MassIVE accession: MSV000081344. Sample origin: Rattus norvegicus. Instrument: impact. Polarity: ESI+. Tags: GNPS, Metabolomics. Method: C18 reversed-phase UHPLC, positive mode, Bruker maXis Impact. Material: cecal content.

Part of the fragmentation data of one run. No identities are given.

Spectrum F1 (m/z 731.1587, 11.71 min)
117.0902 <4>; 175.1310 <3>; 389.2472 <3>; 405.2433 <3>; 409.2645 <2>; 417.2634 <3>; 446.2813 <4>; 447.2874 <3>; 463.2818 <2>; 467.3085 <3>; 475.3009 <3>; 496.3269 <2>; 504.3261 <2>; 505.3307 <4>; 563.3683 <2>; 579.3689 <2>; 621.4080 <2>; 637.4068 <2>; 679.4539 <3>; 682.1293 <2>; 695.4514 <3>; 731.1578 <100>

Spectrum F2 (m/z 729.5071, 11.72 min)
117.0899 <100>; 175.1315 <68>; 388.2398 <48>; 389.2476 <51>; 405.2429 <48>; 417.2617 <60>; 438.2845 <58>; 446.2844 <66>; 447.2876 <63>; 475.3022 <67>; 496.3286 <43>; 504.3238 <44>; 505.3293 <67>; 533.3452 <49>; 562.3677 <45>; 563.3733 <60>; 621.4121 <47>; 679.4543 <65>; 682.1281 <47>; 682.4582 <49>; 695.4524 <43>; 726.1466 <49>

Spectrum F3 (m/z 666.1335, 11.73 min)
117.0901 <61>; 175.1312 <40>; 186.1237 <37>; 233.1733 <29>; 313.1965 <31>; 351.2224 <31>; 371.2376 <29>; 380.2428 <51>; 389.2476 <78>; 409.2651 <69>; 409.7652 <33>; 438.2851 <70>; 438.7869 <43>; 447.2901 <100>; 467.3065 <56>; 467.8073 <44>; 496.3250 <41>; 505.3302 <92>; 525.3481 <38>; 563.3720 <73>; 621.4124 <84>; 622.4151 <29>

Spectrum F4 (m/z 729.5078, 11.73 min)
99.0792 <72>; 117.0902 <100>; 175.1328 <55>; 233.1747 <50>; 389.2459 <57>; 405.2423 <57>; 409.2653 <67>; 417.2581 <47>; 438.2838 <48>; 446.2848 <70>; 447.2885 <81>; 467.3066 <57>; 475.3025 <64>; 504.3224 <52>; 505.3317 <53>; 533.3450 <49>; 563.3705 <61>; 621.4124 <54>; 637.4100 <49>; 679.4562 <70>; 695.4517 <56>; 726.4829 <49>

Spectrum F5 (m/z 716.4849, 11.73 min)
117.0888 <4>; 175.1321 <4>; 389.2489 <4>; 395.2505 <3>; 419.2572 <4>; 424.2718 <5>; 438.2834 <5>; 447.2896 <4>; 453.2897 <6>; 467.3044 <3>; 482.3140 <4>; 496.3285 <3>; 505.3315 <3>; 535.3373 <3>; 540.3523 <3>; 621.4155 <4>; 667.4490 <3>; 667.7839 <6>; 668.1244 <3>; 679.4550 <3>; 709.4615 <4>; 716.4826 <100>

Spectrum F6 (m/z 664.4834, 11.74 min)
117.0896 <49>; 175.1326 <32>; 233.1735 <26>; 331.2092 <29>; 351.2239 <37>; 371.2389 <29>; 380.2437 <59>; 389.2480 <71>; 409.2639 <63>; 409.7693 <28>; 438.2851 <75>; 438.7857 <37>; 447.2888 <100>; 467.3070 <59>; 467.8070 <30>; 496.3268 <50>; 496.8292 <27>; 505.3312 <87>; 525.3471 <34>; 554.3681 <25>; 563.3743 <69>; 621.4126 <71>

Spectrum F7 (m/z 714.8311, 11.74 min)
99.0795 <35>; 117.0902 <53>; 175.1323 <51>; 409.2656 <40>; 419.2622 <35>; 438.2841 <40>; 447.2875 <46>; 453.2899 <42>; 477.2982 <40>; 482.3125 <44>; 505.3286 <39>; 563.3702 <47>; 651.4255 <31>; 667.4539 <47>; 667.7864 <69>; 668.1163 <48>; 679.4537 <42>; 709.4653 <35>; 711.4821 <63>; 711.8117 <100>; 712.1437 <71>; 712.4730 <41>

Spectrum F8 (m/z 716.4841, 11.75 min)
117.0889 <4>; 380.2437 <3>; 389.2456 <3>; 395.2470 <3>; 409.2651 <6>; 419.2599 <4>; 424.2713 <3>; 438.2860 <3>; 447.2900 <4>; 453.2969 <5>; 453.7915 <3>; 467.3065 <3>; 482.3120 <4>; 505.3311 <4>; 511.3345 <3>; 563.3722 <3>; 621.4143 <3>; 651.4213 <3>; 667.4544 <4>; 667.7886 <4>; 679.4573 <3>; 716.4852 <100>

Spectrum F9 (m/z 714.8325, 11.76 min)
117.0888 <51>; 157.1223 <39>; 175.1333 <36>; 313.2003 <36>; 409.2622 <34>; 419.2588 <46>; 424.2693 <49>; 438.2869 <36>; 447.2893 <40>; 453.2900 <55>; 467.3060 <45>; 482.3117 <42>; 505.3300 <40>; 511.3354 <35>; 563.3689 <36>; 667.4507 <36>; 667.7887 <66>; 668.1208 <40>; 679.4545 <45>; 711.4795 <48>; 711.8139 <100>; 712.1494 <59>

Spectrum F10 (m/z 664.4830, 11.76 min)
117.0905 <60>; 157.1024 <34>; 175.1324 <57>; 186.1239 <37>; 233.1748 <32>; 313.1971 <39>; 351.2240 <38>; 380.2456 <63>; 389.2484 <75>; 409.2654 <87>; 409.7650 <42>; 438.2857 <80>; 438.7889 <45>; 447.2898 <100>; 467.3077 <73>; 467.8076 <46>; 496.3275 <77>; 505.3316 <91>; 525.3495 <45>; 563.3737 <79>; 621.4146 <86>; 622.4174 <32>

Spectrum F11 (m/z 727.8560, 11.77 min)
117.0892 <66>; 157.1204 <49>; 175.1326 <59>; 388.2416 <56>; 389.2468 <73>; 405.2427 <72>; 417.2612 <78>; 446.2865 <61>; 447.2869 <58>; 467.3061 <63>; 475.3050 <80>; 496.3275 <49>; 504.3248 <65>; 505.3317 <61>; 533.3466 <49>; 562.3689 <50>; 563.3726 <62>; 621.4114 <50>; 679.4549 <62>; 685.4315 <100>; 686.4368 <54>; 695.4507 <56>

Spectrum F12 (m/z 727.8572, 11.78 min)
99.0805 <38>; 117.0895 <62>; 157.1221 <36>; 175.1328 <51>; 186.1246 <36>; 233.1753 <37>; 389.2497 <46>; 409.2687 <40>; 417.2649 <53>; 438.2863 <39>; 446.2842 <52>; 447.2912 <63>; 467.3125 <39>; 475.3079 <54>; 504.3247 <44>; 505.3345 <68>; 533.3459 <36>; 563.3773 <53>; 621.4186 <54>; 637.4138 <36>; 685.4340 <100>; 686.4366 <46>

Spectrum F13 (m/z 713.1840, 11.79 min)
99.0791 <54>; 117.0904 <92>; 175.1350 <83>; 389.2476 <53>; 395.2495 <71>; 409.2655 <69>; 419.2620 <78>; 424.2713 <57>; 438.2873 <84>; 447.2902 <81>; 453.2934 <87>; 467.3059 <63>; 477.3007 <67>; 482.3175 <73>; 511.3335 <59>; 563.3730 <66>; 621.4175 <79>; 667.4539 <62>; 667.7911 <62>; 679.4584 <63>; 709.4697 <100>; 711.4785 <53>

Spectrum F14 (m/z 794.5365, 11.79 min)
87.0437 <3>; 99.0804 <6>; 115.0751 <3>; 117.0904 <5>; 133.0858 <4>; 158.9654 <3>; 175.1337 <4>; 177.1143 <4>; 226.9516 <3>; 395.2498 <4>; 424.2675 <3>; 433.2802 <3>; 446.2851 <3>; 454.2786 <3>; 497.3144 <3>; 570.3688 <3>; 731.5004 <3>; 745.4995 <4>; 745.8381 <6>; 746.1696 <4>; 769.4886 <3>; 794.5367 <100>

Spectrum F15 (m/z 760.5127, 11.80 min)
101.0707 <7>; 115.0746 <6>; 117.0922 <6>; 157.1017 <5>; 175.1347 <6>; 186.1245 <6>; 226.9539 <6>; 233.1729 <6>; 380.2455 <6>; 389.2483 <6>; 409.2720 <6>; 432.2684 <8>; 447.2929 <9>; 453.2880 <5>; 490.3105 <6>; 621.4302 <7>; 682.4709 <7>; 716.1565 <9>; 716.4868 <9>; 716.8223 <6>; 737.5071 <7>; 760.5120 <100>

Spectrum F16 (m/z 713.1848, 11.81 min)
117.0904 <95>; 175.1324 <79>; 361.2211 <63>; 380.2470 <62>; 389.2503 <60>; 419.2639 <77>; 424.2695 <86>; 438.2893 <68>; 447.2906 <100>; 453.2935 <99>; 467.3065 <88>; 477.2999 <63>; 482.3148 <85>; 505.3345 <75>; 511.3332 <66>; 563.3721 <80>; 593.3826 <73>; 621.4150 <69>; 651.4262 <60>; 679.4547 <84>; 709.4688 <67>; 711.4844 <80>

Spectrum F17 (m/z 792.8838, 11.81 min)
87.0450 <34>; 89.0598 <35>; 99.0802 <52>; 117.0915 <52>; 157.1228 <55>; 175.1333 <100>; 226.9527 <35>; 233.1753 <50>; 389.2475 <47>; 431.2841 <33>; 438.2909 <43>; 505.3329 <48>; 621.4158 <45>; 667.7931 <46>; 716.1508 <44>; 716.4800 <34>; 745.8454 <49>; 767.5102 <36>; 789.5237 <73>; 789.8742 <38>; 790.2029 <55>; 790.5340 <39>

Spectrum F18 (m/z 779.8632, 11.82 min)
99.0793 <5>; 117.0900 <5>; 157.1217 <3>; 175.1322 <4>; 366.2289 <2>; 419.2626 <4>; 424.2758 <5>; 453.2912 <2>; 461.2883 <3>; 475.3077 <3>; 490.3162 <2>; 504.3270 <3>; 505.3303 <3>; 511.8403 <3>; 637.4105 <3>; 651.4286 <3>; 723.4901 <3>; 730.8286 <7>; 731.1625 <9>; 731.4968 <7>; 767.5138 <3>; 779.8596 <100>

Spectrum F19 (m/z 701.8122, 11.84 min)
87.0431 <3>; 117.0906 <5>; 158.9629 <4>; 226.9502 <8>; 389.2451 <4>; 402.2614 <4>; 409.2719 <4>; 433.2754 <4>; 438.2888 <4>; 447.2908 <5>; 460.3045 <5>; 467.3072 <4>; 489.3245 <4>; 505.3350 <4>; 518.3397 <4>; 563.3806 <4>; 621.4224 <4>; 679.4571 <5>; 682.1271 <7>; 682.4675 <8>; 682.7971 <4>; 701.8140 <100>

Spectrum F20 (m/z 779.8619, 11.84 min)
99.0802 <3>; 117.0893 <4>; 133.0870 <4>; 157.1213 <4>; 233.1744 <2>; 388.2416 <3>; 395.2496 <2>; 402.2617 <3>; 417.2651 <2>; 424.2705 <3>; 446.2865 <2>; 468.2955 <3>; 475.3040 <4>; 519.3370 <2>; 540.3573 <2>; 548.3511 <3>; 593.3830 <2>; 730.8290 <5>; 731.1606 <6>; 731.5014 <4>; 737.4976 <2>; 779.8610 <100>

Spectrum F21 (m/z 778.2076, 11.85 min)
87.0446 <31>; 99.0799 <50>; 117.0910 <100>; 157.1223 <37>; 175.1319 <54>; 233.1779 <40>; 402.2589 <29>; 405.2423 <30>; 447.2849 <35>; 475.3023 <37>; 477.3005 <29>; 482.3286 <29>; 482.8207 <33>; 533.3512 <31>; 621.4130 <32>; 730.8310 <32>; 731.1625 <51>; 731.4983 <60>; 774.8528 <84>; 775.1923 <77>; 775.5219 <57>; 775.8600 <51>

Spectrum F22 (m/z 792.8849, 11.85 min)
87.0445 <39>; 99.0797 <44>; 115.0769 <53>; 117.0913 <81>; 157.1222 <78>; 175.1329 <100>; 226.9495 <37>; 233.1750 <45>; 305.1584 <34>; 389.2490 <34>; 425.2632 <36>; 454.2807 <42>; 483.3044 <38>; 505.3339 <39>; 563.3696 <45>; 621.4157 <34>; 716.4873 <45>; 737.5050 <42>; 745.5077 <34>; 745.8438 <44>; 789.1989 <37>; 789.5258 <46>

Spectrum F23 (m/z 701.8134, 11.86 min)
117.0919 <5>; 158.9651 <4>; 226.9515 <5>; 373.2445 <3>; 389.2488 <3>; 402.2605 <4>; 402.7597 <3>; 409.2653 <3>; 431.2825 <4>; 433.2784 <3>; 447.2921 <4>; 460.3057 <3>; 489.3213 <3>; 489.8262 <3>; 505.3318 <4>; 518.3431 <3>; 547.3631 <3>; 665.4452 <4>; 679.4603 <4>; 682.1314 <4>; 682.4559 <3>; 701.8156 <100>

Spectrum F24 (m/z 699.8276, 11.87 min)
117.0908 <53>; 158.9637 <37>; 175.1330 <40>; 186.1238 <36>; 226.9498 <58>; 389.2517 <48>; 402.2596 <37>; 409.2685 <37>; 431.2818 <37>; 431.7868 <36>; 438.2849 <50>; 447.2913 <42>; 460.3040 <55>; 491.3203 <49>; 505.3349 <50>; 547.3660 <34>; 621.4174 <59>; 665.4468 <48>; 696.8094 <100>; 697.1434 <99>; 697.4753 <67>; 697.8097 <32>

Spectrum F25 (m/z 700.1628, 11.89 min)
117.0911 <99>; 158.9643 <79>; 226.9514 <90>; 375.2345 <77>; 389.2477 <65>; 402.2605 <89>; 409.2660 <72>; 431.2777 <61>; 433.2745 <60>; 447.2939 <80>; 460.3031 <73>; 467.3134 <71>; 489.3258 <71>; 491.3194 <76>; 505.3357 <67>; 518.3439 <89>; 563.3783 <66>; 621.4217 <68>; 679.4571 <89>; 696.8097 <76>; 697.1414 <100>; 697.4818 <62>

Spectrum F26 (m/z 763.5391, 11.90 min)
99.0786 <25>; 117.0913 <54>; 157.1203 <26>; 158.9637 <31>; 175.1337 <52>; 226.9513 <41>; 233.1757 <25>; 409.2701 <25>; 424.2761 <42>; 447.2937 <31>; 468.3014 <29>; 505.3366 <33>; 555.3657 <28>; 563.3830 <33>; 679.4557 <28>; 716.1571 <52>; 716.4965 <63>; 716.8220 <47>; 760.1810 <81>; 760.5162 <100>; 760.8467 <84>; 761.1843 <49>

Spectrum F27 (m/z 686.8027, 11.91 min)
87.0440 <4>; 99.0795 <4>; 175.1340 <4>; 186.1243 <4>; 351.2269 <5>; 389.2552 <7>; 409.2659 <5>; 438.2872 <7>; 447.2933 <9>; 467.3086 <9>; 496.3286 <6>; 505.3318 <4>; 563.3718 <5>; 621.4184 <5>; 667.4551 <18>; 667.7914 <23>; 668.1265 <11>; 668.4557 <5>; 679.4586 <8>; 683.1282 <6>; 683.4659 <5>; 686.8037 <100>

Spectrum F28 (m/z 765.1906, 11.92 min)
99.0806 <4>; 115.0767 <3>; 117.0908 <5>; 133.0860 <2>; 158.9647 <3>; 175.1345 <5>; 226.9527 <5>; 402.2588 <3>; 409.7703 <2>; 410.2655 <2>; 438.2898 <3>; 447.2962 <3>; 453.2986 <2>; 467.3045 <3>; 475.3096 <3>; 525.3466 <2>; 651.4341 <2>; 716.1611 <7>; 716.4919 <6>; 716.8256 <4>; 763.5067 <2>; 765.1899 <100>

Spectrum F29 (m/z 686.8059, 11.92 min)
117.0915 <6>; 175.1328 <5>; 371.2439 <4>; 380.2489 <7>; 389.2529 <5>; 409.2713 <7>; 438.2905 <7>; 438.7935 <4>; 447.2930 <8>; 467.3140 <6>; 467.8101 <4>; 496.3336 <5>; 505.3364 <8>; 563.3743 <6>; 621.4248 <7>; 667.4603 <14>; 667.7952 <21>; 668.1322 <10>; 679.4591 <7>; 683.1401 <7>; 683.4700 <5>; 686.8068 <100>

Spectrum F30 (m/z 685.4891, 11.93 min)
115.0753 <8>; 117.0926 <11>; 175.1335 <9>; 380.2502 <11>; 389.2537 <11>; 409.2689 <14>; 438.2923 <14>; 447.2965 <14>; 467.3077 <17>; 496.3295 <8>; 563.3758 <10>; 621.4135 <14>; 667.4595 <11>; 679.4625 <15>; 680.4672 <8>; 682.1336 <54>; 682.2087 <13>; 682.4689 <100>; 682.7054 <8>; 682.8051 <66>; 683.1449 <22>; 683.4619 <13>

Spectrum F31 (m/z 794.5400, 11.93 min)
99.0806 <5>; 117.0900 <5>; 151.0867 <3>; 175.1338 <4>; 313.1996 <3>; 371.2488 <3>; 409.2700 <3>; 409.7646 <3>; 425.2620 <3>; 438.2903 <3>; 447.2968 <3>; 454.2814 <3>; 483.3169 <3>; 512.3239 <4>; 541.3497 <5>; 563.3764 <4>; 570.3674 <3>; 621.4243 <3>; 679.4649 <3>; 716.4875 <3>; 737.4991 <3>; 794.5422 <100>

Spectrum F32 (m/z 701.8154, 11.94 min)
117.0906 <3>; 226.9539 <3>; 375.2353 <2>; 389.2516 <3>; 402.2643 <3>; 409.2697 <3>; 431.2805 <3>; 431.7886 <2>; 433.2770 <3>; 438.2929 <4>; 447.2952 <3>; 460.3054 <4>; 467.3122 <3>; 489.3252 <4>; 491.3187 <3>; 505.3329 <3>; 518.3472 <3>; 563.3753 <2>; 621.4226 <3>; 665.4489 <3>; 679.4614 <3>; 701.8170 <100>

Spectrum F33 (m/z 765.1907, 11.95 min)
99.0812 <3>; 117.0910 <4>; 175.1367 <3>; 226.9516 <4>; 389.2551 <3>; 395.2542 <2>; 402.2635 <2>; 409.2654 <3>; 438.2955 <2>; 446.2895 <2>; 447.2919 <3>; 467.3096 <3>; 467.8142 <3>; 496.3314 <2>; 497.3246 <2>; 555.3641 <2>; 563.3757 <2>; 621.4272 <3>; 679.4683 <2>; 716.1615 <3>; 737.5129 <2>; 765.1892 <100>

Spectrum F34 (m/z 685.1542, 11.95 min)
117.0918 <14>; 186.1243 <15>; 313.1976 <14>; 380.2494 <19>; 389.2533 <16>; 409.2708 <36>; 409.7726 <16>; 438.2901 <23>; 447.2950 <20>; 467.3130 <27>; 496.3324 <20>; 496.8380 <13>; 505.3340 <22>; 563.3769 <20>; 621.4206 <16>; 679.4658 <26>; 681.9474 <13>; 682.1334 <83>; 682.2040 <18>; 682.4700 <100>; 682.8003 <53>; 683.1357 <20>

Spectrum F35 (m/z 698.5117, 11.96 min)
117.0921 <100>; 175.1341 <61>; 186.1251 <58>; 380.2488 <67>; 389.2513 <62>; 402.2608 <64>; 409.2696 <65>; 431.2820 <74>; 433.2799 <78>; 438.2885 <83>; 447.2936 <84>; 460.3046 <62>; 467.3125 <84>; 489.3212 <83>; 491.3202 <79>; 563.3760 <76>; 607.4045 <58>; 621.4225 <59>; 665.4496 <66>; 696.4588 <59>; 696.7169 <97>; 696.9610 <79>

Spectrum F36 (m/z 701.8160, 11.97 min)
117.0910 <3>; 226.9523 <3>; 373.2378 <2>; 375.2375 <2>; 389.2528 <3>; 402.2601 <3>; 409.2686 <4>; 431.2824 <4>; 433.2791 <3>; 438.2889 <3>; 447.2950 <4>; 460.3023 <4>; 467.3091 <3>; 489.3225 <3>; 491.3222 <3>; 496.3309 <3>; 505.3401 <3>; 607.4038 <2>; 621.4176 <3>; 665.4487 <3>; 679.4612 <3>; 701.8157 <100>

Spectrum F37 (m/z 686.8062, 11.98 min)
115.0752 <3>; 117.0909 <4>; 175.1345 <3>; 351.2275 <3>; 380.2481 <4>; 389.2511 <5>; 409.2689 <6>; 438.2942 <8>; 447.2933 <8>; 467.3102 <6>; 496.3313 <5>; 496.8335 <3>; 505.3336 <5>; 525.3505 <3>; 563.3798 <6>; 621.4151 <6>; 667.4580 <5>; 667.7924 <4>; 668.1271 <4>; 679.4618 <7>; 680.4591 <3>; 686.8052 <100>

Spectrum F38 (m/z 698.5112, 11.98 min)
117.0910 <67>; 175.1334 <45>; 226.9518 <48>; 380.2502 <55>; 389.2523 <64>; 409.2683 <52>; 431.2823 <75>; 433.2759 <57>; 438.2874 <49>; 447.2946 <65>; 460.3048 <64>; 467.3143 <57>; 489.3227 <61>; 491.3213 <47>; 505.3328 <53>; 518.3442 <51>; 563.3781 <51>; 665.4436 <66>; 679.4566 <53>; 696.4660 <57>; 696.7114 <100>; 696.9670 <72>

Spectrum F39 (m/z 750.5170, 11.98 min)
117.0915 <3>; 157.1210 <3>; 175.1330 <3>; 351.2260 <3>; 359.2261 <2>; 388.2453 <3>; 405.2495 <3>; 417.2688 <3>; 438.2880 <3>; 447.2944 <3>; 504.3257 <6>; 505.3338 <3>; 554.3708 <3>; 563.3781 <3>; 701.4802 <6>; 701.8157 <8>; 702.1492 <5>; 707.9648 <3>; 730.8292 <4>; 731.1627 <5>; 737.5031 <4>; 750.5145 <100>

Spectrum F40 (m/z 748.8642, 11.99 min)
117.0916 <25>; 175.1342 <29>; 226.9529 <14>; 402.2572 <19>; 409.2666 <22>; 417.2642 <19>; 433.2789 <22>; 438.2904 <17>; 446.2824 <22>; 463.2884 <21>; 504.3286 <21>; 505.3357 <16>; 533.3492 <14>; 695.4594 <15>; 701.4774 <29>; 701.8156 <32>; 702.1520 <14>; 737.5070 <19>; 745.5060 <59>; 745.8445 <100>; 746.1766 <29>; 746.5115 <28>

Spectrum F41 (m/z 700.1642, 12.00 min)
117.0918 <100>; 157.1230 <56>; 175.1346 <67>; 226.9524 <69>; 380.2484 <60>; 389.2505 <58>; 431.2823 <64>; 433.2808 <79>; 438.2913 <62>; 447.2947 <87>; 460.3028 <68>; 489.3235 <71>; 491.3203 <78>; 505.3358 <75>; 518.3456 <84>; 549.3615 <59>; 621.4210 <66>; 665.4482 <71>; 679.4595 <67>; 696.7168 <66>; 696.9666 <68>; 697.2148 <60>

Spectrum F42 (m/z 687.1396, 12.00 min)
117.0923 <4>; 175.1331 <5>; 351.2257 <3>; 380.2482 <5>; 389.2525 <5>; 409.2679 <5>; 409.7673 <2>; 438.2888 <6>; 438.7930 <3>; 447.2972 <6>; 467.3081 <4>; 467.8123 <2>; 496.3314 <5>; 505.3388 <5>; 525.3555 <3>; 563.3782 <6>; 621.4192 <5>; 667.4581 <3>; 679.4599 <5>; 680.4668 <3>; 685.4575 <3>; 687.1398 <100>

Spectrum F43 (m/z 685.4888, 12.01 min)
117.0912 <73>; 175.1343 <44>; 186.1246 <39>; 371.2434 <33>; 380.2472 <56>; 389.2523 <76>; 409.2701 <67>; 438.2898 <71>; 438.7916 <36>; 447.2943 <100>; 467.3099 <68>; 496.3304 <61>; 496.8336 <31>; 505.3369 <82>; 525.8555 <31>; 554.3713 <38>; 563.3779 <59>; 621.4194 <77>; 679.4614 <78>; 682.1324 <40>; 682.4657 <67>; 682.7969 <30>

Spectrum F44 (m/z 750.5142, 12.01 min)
99.0810 <3>; 117.0919 <3>; 175.1343 <4>; 389.2549 <2>; 417.2707 <4>; 438.2917 <4>; 446.2905 <3>; 447.2943 <3>; 467.3132 <4>; 467.8111 <2>; 475.3083 <3>; 504.3307 <4>; 505.3391 <3>; 563.3757 <3>; 583.3992 <3>; 591.3867 <3>; 679.4596 <3>; 701.4823 <3>; 701.8159 <5>; 702.1449 <3>; 737.5052 <3>; 750.5151 <100>

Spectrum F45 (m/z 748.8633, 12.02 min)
115.0750 <40>; 117.0913 <73>; 157.1232 <37>; 175.1336 <36>; 417.2605 <29>; 446.2856 <33>; 447.2932 <46>; 475.3094 <30>; 489.3186 <29>; 504.3231 <32>; 563.3764 <31>; 579.3792 <31>; 621.4247 <30>; 679.4603 <34>; 695.4567 <30>; 701.4824 <36>; 701.8133 <55>; 702.1515 <45>; 737.5097 <41>; 745.5110 <59>; 745.8441 <100>; 746.1768 <51>

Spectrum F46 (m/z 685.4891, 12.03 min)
117.0910 <69>; 175.1326 <45>; 313.2004 <30>; 351.2266 <37>; 380.2473 <54>; 389.2516 <70>; 409.2688 <69>; 409.7714 <35>; 438.2901 <94>; 438.7912 <36>; 447.2935 <100>; 467.3137 <80>; 467.8183 <33>; 496.3322 <46>; 496.8335 <29>; 505.3352 <81>; 525.3514 <32>; 563.3770 <69>; 621.4194 <64>; 622.4200 <33>; 679.4635 <75>; 682.4670 <51>

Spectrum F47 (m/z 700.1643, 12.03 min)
117.0910 <86>; 175.1338 <97>; 373.2405 <72>; 389.2508 <67>; 409.2706 <77>; 431.2823 <100>; 433.2813 <78>; 438.2894 <63>; 447.2969 <76>; 460.3057 <77>; 489.3246 <91>; 491.3275 <63>; 505.3361 <62>; 547.3654 <63>; 549.3605 <65>; 607.4031 <78>; 621.4156 <78>; 665.4467 <95>; 679.4614 <76>; 696.7150 <94>; 696.9692 <84>; 697.2161 <85>

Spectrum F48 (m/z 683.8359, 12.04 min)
117.0915 <69>; 157.1052 <36>; 175.1331 <44>; 233.1769 <42>; 351.2276 <38>; 380.2461 <67>; 389.2507 <94>; 409.2673 <100>; 438.2892 <94>; 438.7935 <44>; 447.2963 <93>; 467.3110 <89>; 467.8109 <37>; 496.3342 <63>; 505.3369 <85>; 525.3548 <52>; 554.3738 <39>; 563.3763 <84>; 621.4193 <83>; 679.4611 <90>; 680.4650 <47>; 682.1333 <47>

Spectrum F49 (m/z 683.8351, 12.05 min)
117.0911 <78>; 175.1334 <50>; 186.1263 <33>; 380.2466 <58>; 389.2529 <80>; 409.2688 <80>; 438.2892 <80>; 438.7904 <52>; 447.2938 <100>; 467.3111 <65>; 467.8126 <47>; 496.3339 <62>; 496.8355 <48>; 505.3364 <85>; 525.3553 <38>; 554.3763 <32>; 563.3807 <73>; 564.3803 <34>; 621.4198 <77>; 679.4610 <83>; 680.4659 <45>; 682.1321 <32>

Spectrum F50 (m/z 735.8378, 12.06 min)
87.0431 <4>; 99.0800 <4>; 115.0741 <4>; 117.0919 <7>; 226.9523 <15>; 233.1731 <5>; 380.2465 <4>; 424.2669 <4>; 438.2871 <6>; 447.2928 <6>; 453.2933 <5>; 482.3209 <4>; 563.3808 <4>; 679.4685 <6>; 686.8065 <11>; 687.1350 <7>; 687.4740 <5>; 687.8118 <4>; 696.9570 <4>; 716.1545 <6>; 716.4902 <8>; 735.8401 <100>

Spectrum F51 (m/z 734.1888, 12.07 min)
117.0916 <19>; 157.1241 <19>; 158.9648 <17>; 175.1331 <17>; 186.1258 <15>; 226.9519 <41>; 409.2692 <20>; 424.2741 <28>; 453.2938 <25>; 477.3041 <15>; 511.3344 <15>; 540.3577 <14>; 563.3774 <13>; 686.8073 <25>; 687.1396 <49>; 687.4731 <20>; 687.8028 <14>; 716.4789 <14>; 730.8348 <65>; 731.1674 <100>; 731.5003 <79>; 731.8378 <57>

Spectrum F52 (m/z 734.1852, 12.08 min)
117.0910 <25>; 157.1182 <18>; 158.9645 <21>; 226.9516 <62>; 389.2527 <18>; 409.2734 <20>; 419.2624 <19>; 424.2734 <23>; 438.2890 <27>; 447.2937 <24>; 453.2917 <24>; 467.3083 <26>; 482.3143 <31>; 505.3374 <21>; 686.8052 <53>; 687.1409 <32>; 687.4713 <39>; 716.4918 <26>; 730.8326 <69>; 731.1660 <100>; 731.5014 <70>; 731.8307 <35>

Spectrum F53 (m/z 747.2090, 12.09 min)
99.0817 <58>; 117.0908 <85>; 175.1337 <96>; 186.1245 <50>; 405.2522 <55>; 409.2690 <82>; 417.2660 <89>; 438.2930 <74>; 446.2886 <58>; 447.2879 <73>; 460.3061 <48>; 467.3134 <50>; 475.3096 <100>; 496.3314 <52>; 504.3316 <87>; 505.3352 <82>; 533.3481 <87>; 563.3803 <64>; 579.3722 <48>; 621.4196 <53>; 687.8077 <52>; 737.5060 <78>

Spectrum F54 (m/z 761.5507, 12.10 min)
115.0755 <46>; 117.0894 <93>; 157.1223 <67>; 175.1347 <61>; 186.1237 <46>; 226.9528 <58>; 438.2942 <55>; 439.2776 <77>; 447.2914 <50>; 467.3089 <59>; 468.3022 <46>; 496.3361 <63>; 505.3346 <53>; 563.3787 <60>; 621.4167 <47>; 701.8105 <54>; 702.1472 <54>; 735.5034 <72>; 735.8392 <100>; 736.1715 <89>; 736.5051 <64>; 737.5026 <47>

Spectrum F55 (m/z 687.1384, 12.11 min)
117.0913 <5>; 175.1331 <3>; 186.1248 <3>; 233.1762 <3>; 380.2460 <5>; 389.2521 <6>; 409.2700 <7>; 409.7720 <3>; 438.2899 <7>; 438.7921 <3>; 447.2941 <7>; 467.3112 <6>; 496.3332 <5>; 496.8328 <3>; 505.3351 <6>; 525.3507 <3>; 563.3763 <5>; 621.4205 <5>; 679.4606 <7>; 680.4663 <3>; 685.4547 <3>; 687.1394 <100>

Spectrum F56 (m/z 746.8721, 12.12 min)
117.0916 <75>; 175.1341 <66>; 388.2460 <64>; 389.2519 <64>; 405.2486 <56>; 409.2694 <58>; 417.2650 <69>; 438.2896 <65>; 446.2859 <98>; 447.2896 <61>; 463.2898 <82>; 467.3083 <80>; 475.3057 <92>; 504.3277 <69>; 505.3338 <64>; 563.3761 <61>; 621.4194 <66>; 679.4581 <58>; 687.1431 <97>; 687.4763 <100>; 687.8057 <72>; 737.5078 <58>

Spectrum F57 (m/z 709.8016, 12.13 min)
117.0943 <4>; 438.2874 <4>; 554.3716 <3>; 563.3726 <5>; 667.4540 <3>; 674.4396 <4>; 686.8033 <82>; 687.0784 <9>; 687.1411 <100>; 687.4748 <69>; 687.8085 <28>; 688.1413 <8>; 696.4558 <4>; 706.1560 <12>; 706.4107 <6>; 706.4825 <7>; 706.7601 <7>; 706.8152 <8>; 707.4720 <12>; 707.7212 <18>; 707.9683 <12>; 708.2318 <7>

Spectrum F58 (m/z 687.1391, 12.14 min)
117.0913 <3>; 175.1340 <3>; 313.1991 <2>; 351.2265 <2>; 380.2490 <4>; 389.2523 <5>; 409.2684 <6>; 438.2899 <5>; 438.7916 <3>; 447.2939 <7>; 467.3127 <6>; 467.8120 <2>; 496.3299 <5>; 496.8336 <2>; 505.3349 <5>; 525.3521 <4>; 525.8552 <2>; 563.3781 <4>; 621.4225 <5>; 679.4619 <6>; 680.4683 <3>; 687.1396 <100>

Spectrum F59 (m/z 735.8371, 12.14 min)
115.0755 <4>; 117.0923 <5>; 175.1331 <4>; 226.9530 <8>; 313.2027 <3>; 389.2523 <4>; 395.2521 <5>; 419.2646 <6>; 438.2876 <5>; 447.2920 <4>; 453.2954 <4>; 467.3139 <5>; 477.3061 <3>; 482.3221 <5>; 505.3365 <4>; 511.3365 <5>; 563.3768 <4>; 621.4132 <4>; 686.8036 <5>; 687.1422 <6>; 687.4717 <4>; 735.8374 <100>

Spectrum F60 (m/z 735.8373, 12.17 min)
99.0804 <4>; 117.0916 <4>; 157.1228 <3>; 175.1333 <3>; 226.9529 <5>; 361.2224 <3>; 402.2589 <3>; 419.2617 <3>; 424.2715 <4>; 438.2987 <3>; 447.2925 <4>; 453.2948 <4>; 467.3097 <4>; 482.3161 <4>; 505.3383 <4>; 511.3343 <4>; 525.3531 <3>; 563.3773 <3>; 621.4183 <3>; 686.8022 <4>; 687.1384 <5>; 735.8368 <100>

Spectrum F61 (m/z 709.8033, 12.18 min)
117.0931 <4>; 158.9621 <3>; 226.9530 <7>; 674.7053 <4>; 686.4495 <3>; 686.8048 <85>; 687.1411 <100>; 687.4696 <53>; 687.8075 <35>; 688.1353 <9>; 696.4591 <4>; 696.7112 <3>; 696.9739 <3>; 706.1479 <13>; 706.4897 <15>; 706.7607 <4>; 706.8242 <7>; 707.1661 <4>; 707.4678 <14>; 707.7222 <15>; 707.9733 <13>; 708.2144 <5>

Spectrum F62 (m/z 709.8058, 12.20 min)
200.9528 <4>; 216.9240 <7>; 226.9518 <5>; 674.6972 <4>; 686.8046 <79>; 687.1392 <100>; 687.4065 <7>; 687.4736 <72>; 687.8023 <36>; 688.1445 <10>; 688.4761 <6>; 696.6872 <4>; 706.1418 <11>; 706.4885 <22>; 706.7665 <9>; 706.8162 <14>; 707.1137 <5>; 707.1470 <6>; 707.4695 <6>; 707.7274 <15>; 707.8151 <4>; 707.9735 <5>

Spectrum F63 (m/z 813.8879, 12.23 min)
99.0804 <4>; 117.0912 <5>; 157.1049 <3>; 157.1232 <6>; 158.9640 <4>; 175.1327 <6>; 216.9232 <4>; 218.9244 <3>; 226.9512 <15>; 335.8857 <2>; 371.2471 <2>; 389.2499 <3>; 425.2664 <3>; 483.3035 <3>; 489.3257 <3>; 505.3285 <2>; 519.3325 <3>; 679.4659 <4>; 764.8538 <2>; 765.1761 <3>; 795.5457 <5>; 813.8891 <100>
